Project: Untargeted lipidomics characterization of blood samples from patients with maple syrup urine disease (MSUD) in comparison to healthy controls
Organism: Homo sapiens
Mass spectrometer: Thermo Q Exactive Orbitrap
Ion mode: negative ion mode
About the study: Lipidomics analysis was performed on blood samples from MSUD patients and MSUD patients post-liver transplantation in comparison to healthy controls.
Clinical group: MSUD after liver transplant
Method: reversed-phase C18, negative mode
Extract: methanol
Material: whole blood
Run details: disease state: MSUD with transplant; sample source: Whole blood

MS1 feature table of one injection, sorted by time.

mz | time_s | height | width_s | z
634.4094 | 156 | 1.8e4 | 6 | -
331.1763 | 156 | 1.2e4 | 4 | -
495.3155 | 156 | 5.3e4 | 2 | -
446.3310 | 156 | 4.2e4 | 2 | -
236.9920 | 156 | 2.6e4 | 13 | -
513.3798 | 156 | 2.2e4 | 8 | -
187.0091 | 156 | 1.7e4 | 9 | -
317.1607 | 156 | 1.3e4 | 2 | -
351.2030 | 156 | 1.3e4 | 3 | -
866.5188 | 157 | 1.7e5 | 8 | 1
429.0506 | 157 | 2.0e4 | 7 | -
162.0478 | 157 | 1.5e4 | 6 | -
744.4828 | 157 | 1.5e4 | 4 | -
427.0538 | 157 | 1.5e4 | 5 | -
616.3984 | 157 | 1.4e4 | 3 | -
431.0476 | 157 | 1.3e4 | 3 | -
473.2826 | 157 | 6.2e4 | 2 | -
423.3845 | 157 | 4.0e4 | 6 | -
482.2544 | 157 | 1.5e4 | 5 | -
333.2800 | 158 | 1.4e5 | 3 | 1
415.3218 | 158 | 1.3e5 | 3 | 1
728.8947 | 158 | 6.7e4 | 3 | 2
1063.0267 | 158 | 3.8e4 | 3 | 2
645.4016 | 158 | 3.0e4 | 2 | 1
789.5123 | 158 | 3.0e4 | 9 | -
848.5038 | 158 | 1.8e4 | 4 | -
697.4894 | 158 | 4.8e4 | 3 | -
618.4142 | 158 | 4.3e4 | 3 | -
386.3279 | 158 | 4.1e4 | 2 | -
932.5869 | 158 | 3.7e4 | 6 | -
451.3430 | 158 | 3.2e4 | 2 | -
396.2179 | 158 | 3.2e4 | 3 | -
816.5029 | 158 | 2.7e4 | 4 | -
150.0548 | 158 | 1.4e4 | 8 | -
509.3301 | 159 | 1.4e5 | 3 | 1
810.4930 | 159 | 8.5e4 | 17 | 1
838.5237 | 159 | 6.6e4 | 15 | -
242.1758 | 159 | 5.7e4 | 4 | -
461.1162 | 159 | 5.7e4 | 5 | -
832.5332 | 159 | 5.1e4 | 11 | -
930.5693 | 159 | 4.5e4 | 5 | -
892.5892 | 159 | 3.0e4 | 8 | -
914.5761 | 159 | 2.5e4 | 8 | -
868.5341 | 159 | 1.6e5 | 9 | 1
903.4633 | 159 | 1.5e5 | 3 | 2
527.3951 | 159 | 7.7e4 | 3 | -
407.2654 | 159 | 7.1e4 | 21 | -
896.5664 | 159 | 5.0e4 | 8 | -
834.5512 | 159 | 4.9e4 | 4 | -
917.5407 | 159 | 4.8e4 | 7 | -
756.4832 | 159 | 4.0e4 | 11 | -
271.1186 | 159 | 2.8e4 | 34 | -
373.2952 | 159 | 2.1e4 | 3 | -
214.1887 | 159 | 1.6e4 | 14 | -
1072.8150 | 160 | 1.2e5 | 2 | -
741.9021 | 160 | 1.1e5 | 2 | 2
1010.5661 | 160 | 1.0e5 | 3 | 1
840.5392 | 160 | 9.6e4 | 12 | 1
856.5343 | 160 | 6.8e4 | 13 | 1
731.4875 | 160 | 5.6e4 | 4 | 1
459.2258 | 160 | 4.8e4 | 3 | -
273.0978 | 160 | 4.7e4 | 39 | -
858.5494 | 160 | 4.4e4 | 6 | -
169.0860 | 160 | 4.2e4 | 23 | -
225.1856 | 160 | 4.0e4 | 5 | -
822.4929 | 160 | 4.0e4 | 4 | -
653.4633 | 160 | 3.5e4 | 4 | -
485.3487 | 160 | 3.0e4 | 5 | -
551.0325 | 160 | 2.6e4 | 25 | -
241.0560 | 160 | 2.5e4 | 3 | -
754.4679 | 160 | 2.5e4 | 9 | -
211.0970 | 160 | 2.5e4 | 22 | -
159.1015 | 160 | 2.4e4 | 44 | -
353.2000 | 160 | 2.4e4 | 17 | -
463.3459 | 160 | 1.5e5 | 3 | -
425.2758 | 160 | 1.5e5 | 3 | 1
830.5189 | 160 | 1.4e5 | 7 | 1
343.2850 | 160 | 1.2e5 | 3 | -
757.6560 | 160 | 1.2e5 | 3 | 1
589.4690 | 160 | 1.2e5 | 3 | -
383.1892 | 160 | 1.1e5 | 3 | -
200.1329 | 160 | 1.1e5 | 3 | -
295.2065 | 160 | 1.0e5 | 4 | -
379.2519 | 160 | 9.6e4 | 3 | -
479.3739 | 160 | 9.4e4 | 4 | -
329.2695 | 160 | 9.4e4 | 3 | -
473.2191 | 160 | 9.3e4 | 20 | -
605.4923 | 160 | 7.6e4 | 1 | -
590.4716 | 160 | 7.3e4 | 2 | -
441.2528 | 160 | 6.8e4 | 3 | -
445.3714 | 160 | 6.7e4 | 3 | -
784.4771 | 160 | 6.5e4 | 4 | -
368.2415 | 160 | 5.7e4 | 3 | -
836.5082 | 160 | 5.6e4 | 12 | -
231.0870 | 160 | 5.6e4 | 36 | -
341.2231 | 160 | 5.5e4 | 3 | -
575.4681 | 160 | 5.0e4 | 9 | -
397.3686 | 160 | 4.5e4 | 2 | -
864.5018 | 160 | 3.9e4 | 9 | -
217.1076 | 160 | 3.4e4 | 5 | -
